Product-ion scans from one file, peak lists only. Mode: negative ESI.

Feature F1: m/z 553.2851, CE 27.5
(59.013) 6, (69.934) 7, (79.956) 43, (95.951) 30, (96.959) 52, (251.060) 10, (319.122) 18, (333.140) 5, (413.201) 5, (439.179) 14, (523.239) 12, (553.285) 999

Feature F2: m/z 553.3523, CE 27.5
(79.956) 28, (80.964) 183, (94.980) 37, (164.985) 33, (225.008) 46, (471.349) 999, (472.352) 154, (553.353) 796

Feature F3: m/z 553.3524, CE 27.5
(80.964) 112, (94.980) 27, (164.986) 24, (225.007) 34, (471.349) 999, (472.352) 157, (553.353) 682

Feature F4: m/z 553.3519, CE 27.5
(80.966) 47, (471.349) 999, (472.352) 157, (553.351) 636

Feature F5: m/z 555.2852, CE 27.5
(71.013) 65, (78.985) 62, (79.956) 90, (80.964) 646, (94.980) 151, (101.023) 27, (106.980) 32, (122.975) 30, (125.024) 33, (134.975) 48, (148.991) 55, (152.986) 61, (164.986) 116, (206.996) 24, (225.007) 155, (255.233) 26, (299.045) 31, (555.285) 999

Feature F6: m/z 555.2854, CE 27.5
(71.013) 57, (78.985) 48, (79.956) 78, (80.964) 559, (87.008) 26, (94.980) 142, (101.023) 26, (106.980) 27, (122.975) 41, (134.975) 39, (148.991) 46, (152.986) 62, (164.986) 111, (206.997) 27, (225.007) 179, (255.233) 30, (299.045) 38, (555.285) 999

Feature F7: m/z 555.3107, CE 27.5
(59.013) 71, (61.987) 41, (469.298) 20, (501.324) 93, (517.318) 85, (519.334) 999, (520.337) 166, (555.313) 204

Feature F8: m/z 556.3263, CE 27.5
(61.987) 999, (471.349) 109, (472.350) 21, (556.326) 634

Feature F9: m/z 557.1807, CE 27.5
(59.013) 196, (61.987) 91, (71.013) 161, (85.028) 203, (89.023) 99, (101.023) 89, (119.049) 999, (135.029) 178, (135.044) 119, (151.003) 141, (163.040) 935, (209.118) 114, (325.094) 171, (329.140) 307, (341.142) 106, (443.120) 208, (466.223) 92, (557.183) 176

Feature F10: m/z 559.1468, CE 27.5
(59.013) 188, (71.013) 62, (151.003) 142, (178.998) 103, (203.035) 135, (215.035) 82, (231.030) 87, (243.030) 120, (259.025) 213, (271.025) 286, (287.020) 382, (315.015) 867, (316.022) 504, (317.029) 85, (461.073) 106, (462.081) 999, (463.085) 116, (559.146) 252

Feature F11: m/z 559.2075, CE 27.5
(71.013) 81, (78.985) 70, (79.956) 106, (80.964) 707, (87.008) 32, (94.980) 174, (106.980) 40, (122.975) 61, (125.024) 45, (134.975) 46, (148.991) 59, (152.986) 81, (164.986) 114, (206.997) 35, (209.118) 38, (225.007) 241, (299.045) 33, (559.207) 999

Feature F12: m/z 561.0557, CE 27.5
(79.956) 22, (96.959) 999

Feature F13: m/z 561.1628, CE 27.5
(59.013) 724, (61.987) 285, (107.013) 209, (125.024) 234, (134.037) 267, (151.003) 739, (178.026) 201, (178.998) 599, (193.050) 458, (203.071) 254, (299.020) 184, (311.021) 440, (355.083) 605, (369.099) 257, (383.078) 888, (397.093) 404, (415.104) 913, (561.163) 999

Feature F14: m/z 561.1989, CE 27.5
(59.013) 98, (61.987) 24, (71.013) 46, (89.023) 26, (101.023) 37, (113.023) 21, (134.037) 382, (137.024) 82, (139.040) 26, (149.060) 136, (161.097) 40, (178.027) 286, (179.107) 54, (193.050) 999, (194.054) 63, (367.140) 39, (501.308) 47, (561.195) 37

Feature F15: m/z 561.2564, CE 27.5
(59.013) 659, (71.013) 454, (73.028) 150, (85.028) 67, (89.023) 999, (96.959) 159, (99.008) 266, (101.023) 360, (113.024) 71, (125.024) 62, (131.034) 192, (149.045) 687, (161.045) 47, (191.056) 198, (221.067) 74, (251.077) 64, (311.100) 51, (501.322) 47

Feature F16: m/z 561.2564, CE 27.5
(59.013) 646, (71.013) 482, (73.028) 151, (85.028) 68, (89.023) 999, (96.959) 196, (99.008) 275, (101.023) 458, (113.023) 71, (119.034) 52, (125.024) 86, (131.034) 214, (149.045) 928, (161.045) 63, (191.056) 214, (221.066) 100, (251.077) 65, (311.099) 75

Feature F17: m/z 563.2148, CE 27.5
(59.013) 188, (125.024) 583, (137.024) 555, (165.019) 202, (167.035) 291, (191.056) 491, (201.056) 145, (213.056) 217, (229.051) 224, (241.051) 999, (257.046) 316, (269.046) 346, (283.134) 870, (301.145) 287, (345.171) 655, (371.150) 229, (425.088) 158, (563.211) 187

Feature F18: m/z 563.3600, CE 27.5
(59.013) 999

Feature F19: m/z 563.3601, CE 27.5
(59.013) 999, (563.360) 110

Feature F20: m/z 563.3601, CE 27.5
(59.013) 999, (61.987) 25, (563.362) 70

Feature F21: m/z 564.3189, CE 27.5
(59.013) 186, (61.987) 999

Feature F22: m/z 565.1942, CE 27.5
(59.013) 80, (71.013) 38, (89.023) 38, (107.049) 69, (109.029) 68, (151.003) 122, (151.039) 999, (152.043) 35, (178.998) 154, (239.035) 46, (257.082) 381, (267.030) 50, (375.052) 40, (401.161) 111, (421.057) 81, (447.036) 46, (465.047) 79, (565.193) 402

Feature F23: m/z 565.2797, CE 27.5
(59.013) 568, (61.987) 470, (79.956) 48, (82.992) 46, (96.959) 230, (120.958) 56, (197.147) 45, (253.093) 221, (261.171) 50, (293.212) 449, (521.295) 173, (565.282) 999

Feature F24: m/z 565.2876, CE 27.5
(59.013) 999, (71.013) 479, (85.028) 75, (89.023) 722, (99.008) 48, (101.023) 328, (113.024) 119, (119.034) 104, (125.023) 37, (131.034) 569, (149.045) 608, (161.045) 41, (179.056) 128, (191.056) 345, (251.078) 47, (311.099) 46, (373.224) 49, (505.267) 98

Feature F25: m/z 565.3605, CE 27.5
(57.033) 32, (59.013) 475, (61.987) 66, (71.013) 346, (73.028) 117, (83.013) 68, (85.028) 187, (89.023) 78, (99.008) 53, (101.023) 265, (111.008) 38, (113.024) 137, (161.045) 79, (171.139) 35, (343.286) 53, (433.282) 45, (505.339) 999, (506.342) 179

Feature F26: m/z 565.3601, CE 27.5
(55.018) 28, (59.013) 446, (61.987) 28, (71.013) 323, (73.028) 112, (83.013) 62, (85.028) 182, (89.023) 83, (95.013) 37, (99.008) 42, (101.023) 247, (111.008) 26, (113.024) 133, (119.034) 31, (161.045) 97, (343.286) 43, (505.339) 999, (506.342) 114

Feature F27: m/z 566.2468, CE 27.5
(59.013) 34, (61.987) 999, (151.039) 90, (273.078) 32

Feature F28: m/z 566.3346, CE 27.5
(59.013) 93, (61.987) 999

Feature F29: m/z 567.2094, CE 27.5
(59.013) 378, (61.987) 193, (71.013) 258, (75.008) 111, (85.029) 73, (89.023) 222, (96.959) 113, (99.925) 70, (101.024) 86, (116.928) 999, (119.034) 80, (125.024) 111, (135.029) 93, (139.039) 121, (174.016) 118, (314.117) 92, (329.140) 344, (341.141) 177

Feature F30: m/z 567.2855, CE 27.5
(71.013) 68, (78.958) 38, (78.985) 52, (79.956) 82, (80.964) 606, (94.980) 142, (122.975) 45, (125.024) 35, (134.975) 30, (148.991) 50, (152.985) 56, (164.986) 97, (206.997) 32, (225.007) 155, (267.233) 28, (299.046) 37, (482.262) 30, (567.286) 999

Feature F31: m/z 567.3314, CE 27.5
(61.987) 116, (485.328) 999, (486.332) 171, (567.332) 731

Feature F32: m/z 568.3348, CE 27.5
(59.013) 49, (61.987) 999, (71.013) 30, (87.044) 48, (101.023) 22, (507.354) 27, (508.357) 85, (509.263) 30

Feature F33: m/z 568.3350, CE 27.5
(59.013) 145, (61.987) 999, (71.013) 69, (73.028) 20, (85.028) 37, (87.044) 30, (101.023) 53, (113.023) 27, (507.354) 63, (508.358) 225

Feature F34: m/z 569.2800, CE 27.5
(59.013) 11, (61.987) 34, (79.956) 29, (95.951) 22, (96.959) 368, (335.117) 12, (569.280) 999

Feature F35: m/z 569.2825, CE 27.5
(59.013) 105, (61.987) 838, (71.013) 106, (73.028) 42, (85.029) 41, (87.044) 999, (89.023) 55, (99.008) 25, (101.023) 63, (113.024) 26, (125.024) 22, (377.217) 24, (421.209) 61, (509.261) 523, (509.353) 24, (510.264) 68, (569.281) 30

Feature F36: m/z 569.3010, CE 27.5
(71.013) 64, (78.985) 62, (79.956) 78, (80.964) 621, (85.028) 35, (94.980) 180, (101.023) 26, (122.974) 27, (125.024) 36, (134.975) 43, (148.991) 62, (152.985) 64, (164.986) 139, (206.997) 27, (224.987) 21, (225.007) 175, (299.043) 23, (569.301) 999

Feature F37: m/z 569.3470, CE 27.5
(487.344) 999, (488.347) 164, (569.347) 689

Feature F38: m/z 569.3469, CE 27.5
(487.344) 999, (488.347) 139, (569.347) 681

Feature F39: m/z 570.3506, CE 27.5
(61.987) 999

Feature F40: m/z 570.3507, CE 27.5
(61.987) 999

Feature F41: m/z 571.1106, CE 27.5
(125.024) 189, (135.029) 177, (137.024) 184, (165.019) 125, (167.035) 220, (197.061) 166, (215.071) 376, (217.050) 139, (225.056) 207, (241.051) 162, (243.066) 596, (287.057) 196, (315.051) 274, (391.083) 125, (409.094) 363, (435.073) 173, (453.084) 999, (571.110) 302

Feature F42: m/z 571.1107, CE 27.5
(125.024) 241, (137.024) 189, (150.032) 225, (165.055) 203, (167.034) 243, (195.066) 170, (197.061) 189, (215.071) 427, (217.051) 175, (225.056) 272, (243.066) 643, (287.056) 206, (315.051) 258, (345.134) 180, (409.094) 313, (435.072) 190, (453.083) 999, (571.110) 373

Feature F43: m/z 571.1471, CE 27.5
(59.013) 23, (72.992) 20, (73.028) 40, (75.008) 167, (87.008) 55, (89.023) 50, (117.018) 83, (119.049) 433, (120.053) 21, (135.029) 855, (136.033) 20, (145.029) 27, (163.039) 999, (164.043) 32, (281.067) 291, (282.072) 23

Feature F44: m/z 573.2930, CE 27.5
(59.013) 999, (61.987) 234, (71.013) 470, (72.992) 47, (73.028) 58, (85.028) 108, (89.023) 748, (99.008) 55, (101.023) 373, (113.024) 150, (119.034) 174, (131.034) 422, (143.034) 40, (149.045) 377, (161.045) 76, (179.056) 138, (191.056) 251, (513.271) 69

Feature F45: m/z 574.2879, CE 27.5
(61.987) 999

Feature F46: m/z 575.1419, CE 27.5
(59.013) 162, (107.013) 70, (125.024) 135, (151.003) 263, (178.998) 110, (205.014) 110, (215.071) 80, (217.014) 299, (231.066) 63, (233.009) 107, (259.061) 79, (296.033) 81, (339.088) 98, (340.023) 104, (367.083) 480, (368.017) 301, (411.073) 495, (575.142) 999

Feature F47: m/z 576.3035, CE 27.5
(61.987) 999, (80.964) 77, (278.221) 22

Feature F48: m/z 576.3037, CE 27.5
(61.987) 999

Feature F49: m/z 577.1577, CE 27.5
(59.013) 852, (65.002) 114, (83.013) 119, (107.013) 235, (125.024) 219, (151.003) 923, (169.014) 129, (175.076) 117, (178.998) 999, (327.088) 389, (337.072) 105, (355.083) 829, (356.087) 88, (369.098) 184, (387.109) 643, (388.114) 96, (501.141) 469, (577.156) 255

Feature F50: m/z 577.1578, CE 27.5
(59.013) 167, (71.013) 141, (96.959) 308, (101.023) 91, (107.013) 81, (108.021) 112, (109.029) 80, (125.024) 292, (151.003) 422, (152.011) 260, (178.998) 464, (193.014) 168, (291.088) 136, (313.073) 167, (369.099) 121, (387.109) 999, (388.112) 112, (517.260) 129

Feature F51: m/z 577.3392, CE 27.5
(59.013) 999

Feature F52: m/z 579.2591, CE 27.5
(59.013) 366, (61.987) 91, (71.013) 74, (75.008) 107, (89.023) 92, (101.023) 86, (125.024) 165, (137.024) 76, (191.144) 80, (245.191) 135, (253.093) 408, (289.182) 911, (290.185) 89, (307.192) 999, (308.195) 78, (519.335) 187, (543.281) 74, (579.259) 267

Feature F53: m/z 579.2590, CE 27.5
(59.013) 347, (61.987) 134, (75.007) 93, (89.023) 98, (96.959) 74, (123.045) 76, (125.024) 210, (137.024) 147, (151.039) 101, (165.018) 88, (245.192) 176, (253.093) 380, (289.181) 902, (290.185) 95, (307.192) 999, (308.194) 80, (519.335) 137, (579.261) 317

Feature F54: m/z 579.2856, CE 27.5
(71.013) 67, (78.985) 56, (79.956) 109, (80.964) 652, (94.980) 150, (96.959) 156, (106.980) 31, (122.975) 46, (125.024) 35, (134.975) 45, (148.991) 62, (152.986) 71, (164.986) 114, (206.997) 31, (225.007) 174, (279.234) 31, (299.045) 32, (579.285) 999

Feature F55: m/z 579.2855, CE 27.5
(71.013) 69, (78.985) 43, (79.956) 93, (80.964) 620, (85.029) 28, (87.008) 28, (94.980) 140, (96.959) 282, (122.975) 37, (125.023) 30, (134.975) 49, (148.991) 54, (152.985) 57, (164.986) 118, (206.996) 26, (225.007) 183, (299.044) 39, (579.285) 999

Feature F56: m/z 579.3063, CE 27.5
(61.987) 999, (80.964) 27, (82.960) 21, (277.218) 47, (278.221) 56, (279.224) 36, (280.227) 24, (505.304) 28

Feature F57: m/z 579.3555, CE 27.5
(59.013) 999, (61.987) 45, (71.013) 21, (519.320) 33, (579.358) 116

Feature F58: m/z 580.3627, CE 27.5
(59.013) 156, (78.958) 89, (96.959) 51, (152.995) 24, (196.894) 21, (242.080) 23, (281.249) 999, (282.253) 89, (506.326) 350, (507.329) 45

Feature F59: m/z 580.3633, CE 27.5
(59.013) 216, (78.958) 236, (96.959) 185, (115.920) 20, (152.995) 45, (168.043) 43, (196.895) 27, (224.070) 87, (242.080) 25, (281.249) 999, (282.253) 95, (506.326) 713, (507.330) 89

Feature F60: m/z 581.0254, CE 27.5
(59.013) 40, (99.925) 69, (116.928) 999, (117.928) 56, (165.055) 21, (271.026) 32, (287.021) 25, (316.022) 89, (317.030) 21, (463.088) 106, (473.182) 24, (545.004) 54
